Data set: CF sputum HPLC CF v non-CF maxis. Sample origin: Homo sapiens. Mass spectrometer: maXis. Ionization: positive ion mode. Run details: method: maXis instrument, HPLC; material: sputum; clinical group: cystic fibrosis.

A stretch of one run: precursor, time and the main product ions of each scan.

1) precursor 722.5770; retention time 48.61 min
<pre>
#1 184.074|7
#2 242.927|4
#3 361.275|3
#4 685.435|100
#5 686.443|26
</pre>

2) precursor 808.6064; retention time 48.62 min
<pre>
#1 91.082|5
#2 129.990|5
#3 144.079|5
#4 146.982|27
#5 147.087|8
#6 150.127|5
#7 184.074|100
#8 226.951|13
#9 227.967|5
#10 228.959|5
#11 242.919|5
#12 265.965|11
#13 296.950|5
#14 362.937|7
#15 526.313|5
#16 603.539|6
#17 607.490|5
#18 625.517|18
#19 626.510|6
#20 744.497|6
#21 749.507|23
#22 750.507|7
</pre>

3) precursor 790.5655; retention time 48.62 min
<pre>
#1 123.088|4
#2 130.155|3
#3 159.134|3
#4 164.009|10
#5 184.073|100
#6 185.078|14
#7 186.078|3
#8 216.923|3
#9 226.954|8
#10 244.922|3
#11 379.908|3
#12 401.954|3
#13 430.911|9
#14 462.298|3
#15 556.836|3
#16 611.495|3
#17 722.556|33
#18 723.559|19
#19 724.551|9
#20 744.529|5
#21 787.600|7
#22 788.612|5
</pre>

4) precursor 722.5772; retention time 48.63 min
<pre>
#1 184.074|7
#2 226.951|6
#3 361.272|4
#4 664.469|4
#5 685.436|100
#6 686.436|13
#7 703.448|4
</pre>

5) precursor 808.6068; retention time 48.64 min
<pre>
#1 144.186|7
#2 146.983|41
#3 150.125|9
#4 184.073|100
#5 185.073|7
#6 226.954|36
#7 263.246|7
#8 344.204|6
#9 362.922|7
#10 369.762|16
#11 398.390|7
#12 430.910|9
#13 472.238|7
#14 498.905|11
#15 503.294|6
#16 625.518|22
#17 626.525|8
#18 722.559|6
#19 742.559|6
#20 749.522|26
#21 750.511|19
#22 750.585|7
</pre>

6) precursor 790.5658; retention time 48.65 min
<pre>
#1 107.075|4
#2 125.975|4
#3 164.011|6
#4 164.993|4
#5 184.073|100
#6 185.075|17
#7 186.079|4
#8 195.098|4
#9 226.951|11
#10 362.928|12
#11 397.137|4
#12 430.913|6
#13 524.401|4
#14 548.265|4
#15 619.980|4
#16 648.477|4
#17 722.551|46
#18 722.673|5
#19 722.917|4
#20 723.554|26
#21 724.554|11
#22 745.525|4
</pre>

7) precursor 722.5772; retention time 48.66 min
<pre>
#1 184.073|7
#2 226.953|6
#3 361.277|12
#4 363.285|5
#5 607.389|5
#6 664.469|5
#7 685.434|100
#8 686.441|21
</pre>

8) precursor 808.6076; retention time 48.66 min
<pre>
#1 106.953|5
#2 146.981|36
#3 148.097|5
#4 158.961|7
#5 161.131|5
#6 184.073|100
#7 185.079|21
#8 226.951|17
#9 227.064|5
#10 263.229|5
#11 362.929|5
#12 389.288|6
#13 448.336|5
#14 469.922|5
#15 472.890|5
#16 572.473|5
#17 625.511|15
#18 685.425|5
#19 744.489|5
#20 749.509|28
#21 750.513|10
#22 806.568|6
</pre>

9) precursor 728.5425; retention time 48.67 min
<pre>
#1 146.981|12
#2 164.007|3
#3 184.073|15
#4 523.469|5
#5 524.471|3
#6 545.449|6
#7 669.445|11
#8 670.448|4
#9 685.435|100
#10 686.438|62
#11 687.439|14
</pre>

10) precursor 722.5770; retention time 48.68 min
<pre>
#1 184.073|8
#2 185.078|3
#3 226.952|5
#4 242.928|6
#5 337.276|4
#6 361.272|9
#7 362.924|4
#8 363.289|5
#9 364.258|3
#10 664.460|5
#11 685.435|100
#12 686.440|19
</pre>

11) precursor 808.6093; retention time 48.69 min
<pre>
#1 133.100|6
#2 146.982|30
#3 150.122|6
#4 158.964|6
#5 184.074|100
#6 185.076|13
#7 226.950|32
#8 265.961|10
#9 361.271|12
#10 389.304|7
#11 420.319|7
#12 430.909|12
#13 447.340|7
#14 447.891|6
#15 467.205|6
#16 603.531|13
#17 624.488|6
#18 625.512|34
#19 626.525|15
#20 742.540|7
#21 749.504|15
#22 750.503|13
</pre>

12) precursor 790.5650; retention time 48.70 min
<pre>
#1 123.099|5
#2 132.101|5
#3 145.049|7
#4 146.981|7
#5 164.012|10
#6 184.074|100
#7 185.075|12
#8 186.080|5
#9 226.953|24
#10 294.952|5
#11 378.903|8
#12 379.921|5
#13 430.919|10
#14 589.533|5
#15 650.600|6
#16 722.553|55
#17 722.706|5
#18 723.556|38
#19 724.570|5
#20 725.557|6
#21 725.598|5
#22 787.599|7
</pre>

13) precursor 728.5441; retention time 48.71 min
<pre>
#1 146.982|17
#2 184.073|16
#3 226.947|4
#4 337.273|4
#5 363.283|4
#6 523.465|4
#7 545.454|14
#8 546.459|4
#9 669.445|14
#10 670.448|8
#11 685.434|100
#12 686.438|54
#13 687.446|15
#14 725.576|4
</pre>

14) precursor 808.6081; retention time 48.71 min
<pre>
#1 125.002|8
#2 143.067|4
#3 146.982|21
#4 150.126|8
#5 158.967|11
#6 164.016|4
#7 184.073|100
#8 185.075|15
#9 226.949|12
#10 265.959|6
#11 352.908|4
#12 361.282|10
#13 362.925|10
#14 378.901|6
#15 389.306|7
#16 465.227|6
#17 569.485|5
#18 603.530|6
#19 625.520|15
#20 749.517|21
#21 750.514|9
#22 751.517|6
</pre>

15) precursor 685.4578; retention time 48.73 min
<pre>
#1 158.961|53
#2 226.953|67
#3 264.269|100
</pre>

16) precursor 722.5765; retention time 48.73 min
<pre>
#1 158.966|4
#2 164.008|5
#3 184.074|10
#4 226.952|7
#5 337.271|5
#6 361.273|12
#7 362.922|4
#8 469.925|3
#9 685.434|100
#10 686.440|24
</pre>

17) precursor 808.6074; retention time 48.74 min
<pre>
#1 104.106|5
#2 146.982|7
#3 150.128|5
#4 158.961|8
#5 164.996|6
#6 183.852|6
#7 183.919|7
#8 184.074|100
#9 185.074|19
#10 226.953|25
#11 294.939|7
#12 362.931|7
#13 387.294|7
#14 430.913|7
#15 453.343|6
#16 469.926|7
#17 625.512|16
#18 740.573|6
#19 749.506|20
#20 750.514|13
#21 753.491|6
#22 806.593|8
</pre>

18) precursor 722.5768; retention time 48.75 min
<pre>
#1 184.073|12
#2 226.951|7
#3 361.270|6
#4 362.926|3
#5 363.287|3
#6 664.466|4
#7 685.435|100
#8 686.435|21
</pre>

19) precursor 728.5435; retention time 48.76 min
<pre>
#1 146.982|22
#2 184.073|25
#3 226.952|6
#4 337.273|7
#5 339.293|4
#6 363.290|4
#7 523.471|9
#8 545.455|9
#9 546.455|8
#10 669.449|12
#11 670.455|3
#12 671.461|5
#13 685.436|100
#14 686.439|51
#15 687.442|14
#16 688.443|6
#17 724.565|4
</pre>

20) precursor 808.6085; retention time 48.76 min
<pre>
#1 99.970|4
#2 146.980|12
#3 150.131|5
#4 166.065|6
#5 184.073|100
#6 185.081|6
#7 212.104|5
#8 226.950|13
#9 333.943|4
#10 361.358|4
#11 362.922|9
#12 430.916|10
#13 449.339|4
#14 625.515|20
#15 626.522|10
#16 685.419|4
#17 738.540|5
#18 741.556|5
#19 742.555|5
#20 749.512|12
#21 750.504|5
#22 806.574|5
</pre>

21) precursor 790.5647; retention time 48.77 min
<pre>
#1 59.078|4
#2 123.090|4
#3 124.089|6
#4 125.086|4
#5 126.104|4
#6 126.129|4
#7 158.972|4
#8 164.010|7
#9 184.073|100
#10 185.079|19
#11 186.077|5
#12 226.950|4
#13 227.957|4
#14 362.930|8
#15 379.908|6
#16 463.380|4
#17 722.555|59
#18 723.555|26
#19 724.538|6
#20 725.614|4
#21 745.559|5
#22 787.596|10
</pre>

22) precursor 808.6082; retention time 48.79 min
<pre>
#1 145.095|4
#2 146.982|21
#3 158.966|4
#4 174.191|4
#5 184.074|100
#6 185.079|13
#7 310.910|4
#8 362.913|4
#9 393.309|4
#10 430.919|5
#11 503.335|4
#12 603.540|5
#13 604.558|4
#14 625.516|15
#15 626.517|5
#16 636.048|4
#17 650.489|3
#18 728.537|4
#19 749.514|20
#20 750.511|8
#21 751.522|6
#22 806.503|4
</pre>

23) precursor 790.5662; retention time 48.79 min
<pre>
#1 120.967|5
#2 125.073|3
#3 158.963|4
#4 164.008|5
#5 174.934|4
#6 184.074|100
#7 185.077|8
#8 186.080|3
#9 226.951|16
#10 341.302|5
#11 430.917|9
#12 447.900|9
#13 465.218|4
#14 649.508|4
#15 650.494|4
#16 669.478|6
#17 722.553|33
#18 723.555|24
#19 724.561|5
#20 725.550|4
#21 728.504|4
#22 786.600|6
</pre>

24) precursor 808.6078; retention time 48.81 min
<pre>
#1 87.095|4
#2 146.982|21
#3 158.967|4
#4 164.988|3
#5 184.019|4
#6 184.074|100
#7 185.029|3
#8 185.078|8
#9 226.953|8
#10 361.277|7
#11 362.930|6
#12 430.910|9
#13 528.344|4
#14 603.515|5
#15 625.514|10
#16 626.521|5
#17 710.474|4
#18 749.512|13
#19 750.500|10
#20 751.524|5
#21 756.549|4
#22 806.558|4
</pre>

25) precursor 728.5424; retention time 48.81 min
<pre>
#1 146.982|24
#2 164.008|5
#3 184.074|23
#4 226.951|4
#5 339.286|4
#6 361.269|4
#7 362.921|3
#8 363.290|7
#9 364.294|4
#10 392.290|3
#11 413.210|4
#12 523.469|3
#13 524.477|4
#14 545.452|16
#15 546.462|6
#16 669.448|16
#17 670.463|9
#18 685.435|100
#19 686.439|57
#20 687.442|17
#21 688.448|5
#22 724.564|6
</pre>

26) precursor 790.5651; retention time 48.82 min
<pre>
#1 146.984|4
#2 158.959|4
#3 161.197|5
#4 164.008|7
#5 184.074|100
#6 185.078|20
#7 186.082|7
#8 198.963|4
#9 226.948|10
#10 227.967|4
#11 242.920|5
#12 294.940|7
#13 296.950|4
#14 362.929|15
#15 380.894|5
#16 430.914|10
#17 447.916|4
#18 722.558|42
#19 723.558|18
#20 724.553|6
#21 725.609|5
#22 733.526|6
</pre>

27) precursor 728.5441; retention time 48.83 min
<pre>
#1 146.982|28
#2 184.073|26
#3 226.948|7
#4 337.272|5
#5 338.275|3
#6 363.285|6
#7 523.468|6
#8 545.449|13
#9 546.453|4
#10 669.445|13
#11 670.450|9
#12 671.463|3
#13 685.435|100
#14 686.439|58
#15 687.442|13
#16 688.449|4
#17 725.573|3
</pre>

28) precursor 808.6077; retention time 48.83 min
<pre>
#1 87.965|4
#2 146.983|19
#3 147.099|4
#4 184.073|100
#5 186.079|6
#6 217.122|4
#7 226.949|11
#8 361.274|4
#9 362.925|8
#10 393.284|4
#11 430.915|6
#12 434.884|4
#13 603.534|5
#14 604.540|5
#15 625.506|13
#16 626.515|8
#17 627.521|4
#18 683.462|4
#19 740.543|5
#20 749.507|18
#21 750.520|4
#22 751.514|5
</pre>

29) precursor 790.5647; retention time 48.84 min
<pre>
#1 55.043|4
#2 98.994|4
#3 120.965|6
#4 129.988|4
#5 184.073|100
#6 185.076|9
#7 211.158|4
#8 226.954|14
#9 242.928|6
#10 361.270|5
#11 362.928|9
#12 409.205|4
#13 430.915|5
#14 650.529|4
#15 666.626|4
#16 722.552|36
#17 723.414|4
#18 723.557|16
#19 724.574|5
#20 728.527|4
#21 735.549|5
#22 754.556|4
</pre>

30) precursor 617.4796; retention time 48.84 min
<pre>
#1 108.087|58
#2 226.955|97
#3 258.896|61
#4 265.969|92
#5 281.930|50
#6 332.908|50
#7 339.261|50
#8 362.924|53
#9 412.340|53
#10 548.493|50
#11 615.498|100
</pre>

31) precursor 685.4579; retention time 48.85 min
<pre>
#1 184.072|19
#2 215.242|21
#3 226.950|100
#4 242.928|23
#5 264.268|43
#6 265.267|27
#7 355.072|19
#8 356.074|32
#9 359.033|25
#10 429.091|24
#11 615.497|24
#12 618.451|21
#13 683.927|18
</pre>

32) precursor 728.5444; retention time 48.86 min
<pre>
#1 146.981|31
#2 164.012|3
#3 184.073|28
#4 337.278|4
#5 338.277|3
#6 339.288|3
#7 363.290|4
#8 523.469|12
#9 545.455|16
#10 546.455|5
#11 669.444|13
#12 670.451|6
#13 685.435|100
#14 686.438|39
#15 687.437|12
#16 725.550|3
</pre>

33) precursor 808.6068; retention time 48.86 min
<pre>
#1 98.982|5
#2 146.981|15
#3 147.987|9
#4 164.929|5
#5 184.072|100
#6 185.075|17
#7 226.952|19
#8 247.114|7
#9 361.269|13
#10 362.924|9
#11 387.307|6
#12 412.247|6
#13 436.332|5
#14 506.354|7
#15 603.524|10
#16 625.519|20
#17 626.515|7
#18 702.883|5
#19 748.481|7
#20 749.512|23
#21 750.512|5
#22 751.514|6
</pre>

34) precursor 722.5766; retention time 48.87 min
<pre>
#1 146.982|7
#2 164.007|5
#3 184.073|21
#4 226.951|11
#5 361.271|5
#6 363.289|6
#7 364.264|5
#8 397.270|3
#9 542.478|4
#10 664.471|7
#11 681.489|5
#12 685.436|100
#13 686.434|29
#14 690.855|4
</pre>

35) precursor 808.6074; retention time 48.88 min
<pre>
#1 123.071|5
#2 144.141|5
#3 146.119|5
#4 146.981|31
#5 150.129|5
#6 164.011|5
#7 184.073|100
#8 185.076|8
#9 226.952|31
#10 265.961|11
#11 282.291|5
#12 362.931|6
#13 363.927|5
#14 393.297|5
#15 430.919|7
#16 465.222|6
#17 603.529|5
#18 625.515|22
#19 749.508|22
#20 750.519|10
#21 751.507|6
#22 806.581|8
</pre>

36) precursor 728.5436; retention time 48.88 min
<pre>
#1 146.982|36
#2 164.008|4
#3 184.073|30
#4 211.205|3
#5 226.953|4
#6 337.270|11
#7 362.926|3
#8 363.292|5
#9 364.289|5
#10 523.471|6
#11 524.473|4
#12 545.451|16
#13 546.459|8
#14 587.533|3
#15 669.448|16
#16 670.449|10
#17 685.436|100
#18 686.438|50
#19 687.440|19
#20 724.560|4
#21 725.569|3
</pre>

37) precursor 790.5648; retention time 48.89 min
<pre>
#1 104.106|4
#2 146.983|9
#3 164.012|8
#4 184.073|100
#5 185.074|21
#6 226.953|13
#7 243.921|4
#8 260.944|4
#9 362.933|6
#10 393.296|4
#11 430.913|7
#12 472.908|5
#13 505.349|4
#14 653.537|5
#15 722.553|30
#16 723.565|29
#17 724.554|11
#18 724.628|4
#19 725.537|5
#20 728.503|5
#21 735.511|5
#22 787.630|7
</pre>

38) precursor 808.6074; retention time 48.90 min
<pre>
#1 125.000|5
#2 146.982|33
#3 150.131|5
#4 167.101|4
#5 184.073|100
#6 185.076|17
#7 186.081|5
#8 218.922|4
#9 226.952|8
#10 265.958|6
#11 361.275|6
#12 362.918|6
#13 367.369|4
#14 388.309|4
#15 430.907|6
#16 603.534|3
#17 625.514|8
#18 626.538|9
#19 749.513|20
#20 750.505|12
#21 750.671|4
#22 751.505|6
</pre>

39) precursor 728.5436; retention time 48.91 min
<pre>
#1 120.968|5
#2 146.982|34
#3 164.009|5
#4 184.074|30
#5 185.076|4
#6 226.953|7
#7 337.270|9
#8 338.270|4
#9 361.273|5
#10 362.925|4
#11 413.223|4
#12 524.482|5
#13 545.455|23
#14 546.465|14
#15 547.458|4
#16 669.448|20
#17 670.453|12
#18 685.433|100
#19 686.435|58
#20 687.444|15
#21 724.553|5
#22 725.563|4
</pre>

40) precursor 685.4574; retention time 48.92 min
<pre>
#1 134.996|37
#2 158.961|66
#3 167.058|39
#4 226.952|100
#5 242.935|36
#6 264.272|66
#7 281.937|36
#8 294.937|36
#9 326.950|41
#10 329.248|37
#11 342.020|37
#12 353.282|36
#13 360.032|42
#14 362.930|61
#15 473.405|39
#16 563.537|37
#17 609.373|37
#18 615.495|41
#19 619.537|47
#20 674.137|39
#21 682.561|37
#22 683.434|41
</pre>

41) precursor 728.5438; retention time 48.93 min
<pre>
#1 121.101|4
#2 146.981|46
#3 164.008|4
#4 164.993|4
#5 184.073|53
#6 185.072|4
#7 226.951|5
#8 307.293|3
#9 337.276|5
#10 338.274|6
#11 363.290|8
#12 523.474|9
#13 524.466|6
#14 545.460|13
#15 546.460|8
#16 669.448|16
#17 670.450|10
#18 671.457|4
#19 685.436|100
#20 686.439|56
#21 687.446|16
#22 724.577|6
</pre>

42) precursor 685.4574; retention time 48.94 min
<pre>
#1 125.084|25
#2 135.006|24
#3 158.968|46
#4 167.061|27
#5 184.067|25
#6 219.881|29
#7 225.041|42
#8 226.952|100
#9 237.852|27
#10 239.092|25
#11 264.270|73
#12 294.939|41
#13 339.275|29
#14 355.347|27
#15 359.027|27
#16 362.930|33
#17 496.268|27
#18 615.501|42
#19 619.522|37
#20 656.455|30
#21 662.956|28
#22 668.167|27
</pre>

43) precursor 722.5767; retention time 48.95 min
<pre>
#1 121.105|4
#2 146.981|4
#3 154.202|4
#4 164.008|5
#5 175.145|6
#6 184.074|20
#7 201.162|4
#8 215.172|4
#9 226.950|14
#10 279.267|5
#11 294.939|5
#12 311.920|4
#13 337.269|9
#14 346.136|4
#15 361.274|9
#16 362.922|5
#17 541.478|4
#18 561.523|4
#19 652.351|4
#20 685.434|100
#21 686.434|41
#22 703.443|5
</pre>

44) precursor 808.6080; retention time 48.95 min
<pre>
#1 121.100|4
#2 124.999|6
#3 129.050|5
#4 146.982|18
#5 150.129|4
#6 158.968|6
#7 164.991|4
#8 184.073|100
#9 185.078|6
#10 226.952|20
#11 227.946|5
#12 242.927|4
#13 362.926|12
#14 363.929|5
#15 401.938|6
#16 498.887|6
#17 591.407|5
#18 625.521|9
#19 627.512|6
#20 722.441|5
#21 749.513|11
#22 750.513|7
</pre>

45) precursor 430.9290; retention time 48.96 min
<pre>
#1 90.974|7
#2 158.027|7
#3 158.964|100
#4 165.093|8
#5 166.098|8
#6 177.129|11
#7 187.152|7
#8 226.952|28
#9 281.169|8
#10 309.275|8
#11 311.293|5
#12 316.247|7
#13 393.299|6
#14 416.200|7
</pre>

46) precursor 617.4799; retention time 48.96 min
<pre>
#1 112.086|50
#2 146.983|65
#3 158.974|62
#4 206.924|48
#5 226.956|100
#6 226.990|52
#7 255.243|48
#8 281.003|52
#9 615.381|48
#10 615.489|32
#11 615.578|35
</pre>

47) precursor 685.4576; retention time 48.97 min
<pre>
#1 184.072|67
#2 226.952|100
#3 227.952|43
#4 254.945|52
#5 264.268|59
#6 265.272|98
#7 265.956|52
#8 339.290|43
#9 357.032|65
#10 359.030|48
#11 430.913|80
#12 437.218|43
#13 446.113|46
#14 557.602|43
#15 598.449|43
#16 614.385|48
#17 618.501|63
#18 619.547|57
#19 672.904|72
#20 681.726|50
#21 682.981|52
#22 683.442|48
</pre>

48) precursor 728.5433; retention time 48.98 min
<pre>
#1 146.982|36
#2 164.011|4
#3 184.073|36
#4 185.074|4
#5 226.948|7
#6 307.303|4
#7 337.274|14
#8 338.278|3
#9 362.273|4
#10 363.289|4
#11 523.473|7
#12 545.456|21
#13 546.461|9
#14 669.446|17
#15 670.453|10
#16 685.433|100
#17 686.441|64
#18 687.444|15
#19 688.441|6
#20 724.559|3
#21 725.584|4
#22 726.545|3
</pre>

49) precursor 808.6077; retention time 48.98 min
<pre>
#1 138.135|4
#2 146.981|18
#3 158.970|5
#4 165.003|3
#5 184.073|100
#6 185.076|7
#7 186.077|3
#8 226.951|11
#9 257.115|4
#10 282.284|3
#11 294.933|4
#12 333.949|4
#13 362.929|4
#14 566.908|4
#15 603.540|6
#16 625.523|11
#17 722.550|4
#18 740.544|3
#19 749.492|14
#20 750.083|3
#21 750.506|10
#22 783.540|3
</pre>

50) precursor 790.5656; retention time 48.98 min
<pre>
#1 104.108|4
#2 120.967|4
#3 126.013|5
#4 130.157|7
#5 158.964|4
#6 164.007|5
#7 167.073|4
#8 184.074|100
#9 185.077|14
#10 226.951|17
#11 305.208|4
#12 362.925|8
#13 430.914|10
#14 483.394|4
#15 612.484|5
#16 722.552|37
#17 723.557|15
#18 724.575|10
#19 733.518|9
#20 745.451|4
#21 786.612|6
#22 788.593|4
</pre>

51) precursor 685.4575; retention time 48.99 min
<pre>
#1 129.985|43
#2 166.093|43
#3 207.037|43
#4 221.088|47
#5 226.952|100
#6 230.934|45
#7 264.265|64
#8 265.273|85
#9 302.284|45
#10 402.983|43
#11 410.340|43
#12 411.335|45
#13 429.101|51
#14 430.101|60
#15 430.361|43
#16 489.031|53
#17 546.266|47
#18 585.716|43
#19 615.511|57
#20 617.456|51
#21 674.550|45
#22 681.594|43
</pre>

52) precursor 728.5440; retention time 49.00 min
<pre>
#1 120.965|5
#2 146.982|51
#3 147.986|5
#4 164.007|4
#5 184.074|41
#6 194.122|4
#7 226.951|15
#8 337.272|10
#9 362.927|4
#10 363.291|4
#11 466.338|5
#12 523.472|11
#13 545.454|14
#14 546.460|10
#15 669.441|31
#16 670.451|12
#17 685.436|100
#18 686.440|61
#19 687.444|14
#20 688.441|6
#21 704.444|5
#22 725.558|7
</pre>

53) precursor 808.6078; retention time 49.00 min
<pre>
#1 111.107|4
#2 145.071|3
#3 146.982|26
#4 147.029|4
#5 184.073|100
#6 184.108|4
#7 185.075|5
#8 207.110|4
#9 226.906|4
#10 226.952|15
#11 242.924|6
#12 265.952|4
#13 359.282|4
#14 393.311|4
#15 515.933|4
#16 603.532|8
#17 625.515|10
#18 626.519|7
#19 723.570|5
#20 749.516|10
#21 750.507|11
#22 768.622|4
</pre>

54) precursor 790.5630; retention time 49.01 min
<pre>
#1 124.085|3
#2 128.144|4
#3 129.101|5
#4 146.983|6
#5 158.962|5
#6 164.009|6
#7 184.074|100
#8 185.074|11
#9 186.079|5
#10 226.952|9
#11 361.275|3
#12 362.925|5
#13 366.139|3
#14 378.896|4
#15 430.915|3
#16 481.224|3
#17 506.373|3
#18 649.523|4
#19 722.551|31
#20 723.559|19
#21 724.563|4
#22 744.543|4
</pre>

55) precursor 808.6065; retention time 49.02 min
<pre>
#1 146.983|17
#2 150.126|3
#3 158.967|9
#4 167.984|4
#5 184.074|100
#6 185.074|11
#7 226.949|7
#8 265.966|3
#9 361.265|5
#10 362.266|5
#11 362.923|7
#12 387.288|4
#13 410.666|4
#14 466.236|5
#15 498.904|3
#16 603.533|7
#17 625.524|7
#18 626.523|8
#19 741.433|4
#20 749.505|10
#21 750.513|10
#22 751.518|3
</pre>

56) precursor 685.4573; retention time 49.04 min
<pre>
#1 133.081|51
#2 147.061|43
#3 149.044|36
#4 160.980|40
#5 226.950|100
#6 243.053|36
#7 265.273|36
#8 269.003|36
#9 283.053|40
#10 299.058|57
#11 339.283|45
#12 345.223|36
#13 355.074|36
#14 361.021|38
#15 419.016|79
#16 429.062|38
#17 430.088|38
#18 615.481|36
#19 617.461|36
#20 619.520|60
#21 645.585|42
#22 674.570|42
</pre>

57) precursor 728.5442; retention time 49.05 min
<pre>
#1 146.982|52
#2 147.985|7
#3 158.963|5
#4 164.010|8
#5 184.074|44
#6 226.950|9
#7 337.276|11
#8 338.278|4
#9 362.921|6
#10 413.211|4
#11 523.472|11
#12 524.476|5
#13 545.453|18
#14 546.456|9
#15 669.445|30
#16 670.449|7
#17 671.444|4
#18 685.437|100
#19 686.434|58
#20 687.438|14
#21 724.562|6
#22 725.551|5
</pre>

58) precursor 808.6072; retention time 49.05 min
<pre>
#1 121.105|4
#2 131.843|5
#3 146.982|14
#4 158.965|7
#5 164.998|4
#6 184.073|100
#7 185.077|16
#8 226.954|11
#9 265.964|6
#10 361.269|4
#11 362.927|6
#12 368.120|4
#13 415.211|4
#14 430.921|5
#15 443.241|4
#16 498.906|5
#17 603.529|4
#18 625.523|12
#19 626.516|14
#20 743.579|4
#21 749.516|28
#22 750.519|4
</pre>

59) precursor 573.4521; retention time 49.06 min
<pre>
#1 158.966|50
#2 232.990|68
#3 284.298|82
#4 316.286|100
#5 336.188|75
#6 371.162|54
#7 459.255|75
#8 571.470|71
#9 571.822|71
</pre>

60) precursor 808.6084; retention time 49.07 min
<pre>
#1 62.042|4
#2 106.908|3
#3 113.120|4
#4 146.983|20
#5 164.992|3
#6 184.073|100
#7 185.076|4
#8 226.950|8
#9 362.921|7
#10 430.908|4
#11 431.913|6
#12 603.532|6
#13 625.520|11
#14 749.505|10
#15 750.508|5
</pre>

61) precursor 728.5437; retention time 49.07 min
<pre>
#1 146.982|66
#2 164.008|7
#3 184.074|51
#4 203.180|6
#5 226.952|13
#6 337.274|15
#7 339.288|7
#8 362.290|4
#9 363.288|5
#10 523.467|10
#11 524.469|5
#12 545.454|23
#13 546.458|13
#14 669.442|24
#15 670.453|7
#16 671.460|4
#17 685.433|100
#18 686.438|52
#19 687.446|18
#20 724.552|7
#21 725.564|7
#22 726.568|5
</pre>

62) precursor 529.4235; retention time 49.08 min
<pre>
#1 158.964|18
#2 219.063|18
#3 226.950|100
#4 261.067|21
#5 278.957|18
#6 325.216|18
#7 393.289|15
#8 490.862|21
#9 491.333|17
#10 527.402|13
</pre>

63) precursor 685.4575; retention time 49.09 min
<pre>
#1 149.047|30
#2 150.048|27
#3 158.968|27
#4 175.951|27
#5 207.033|43
#6 226.951|100
#7 239.095|43
#8 264.268|41
#9 265.959|40
#10 319.089|24
#11 355.108|22
#12 356.071|37
#13 359.026|48
#14 395.222|27
#15 430.922|37
#16 431.087|25
#17 620.567|28
#18 622.507|23
#19 625.403|23
#20 643.485|30
#21 681.518|24
#22 683.756|25
</pre>
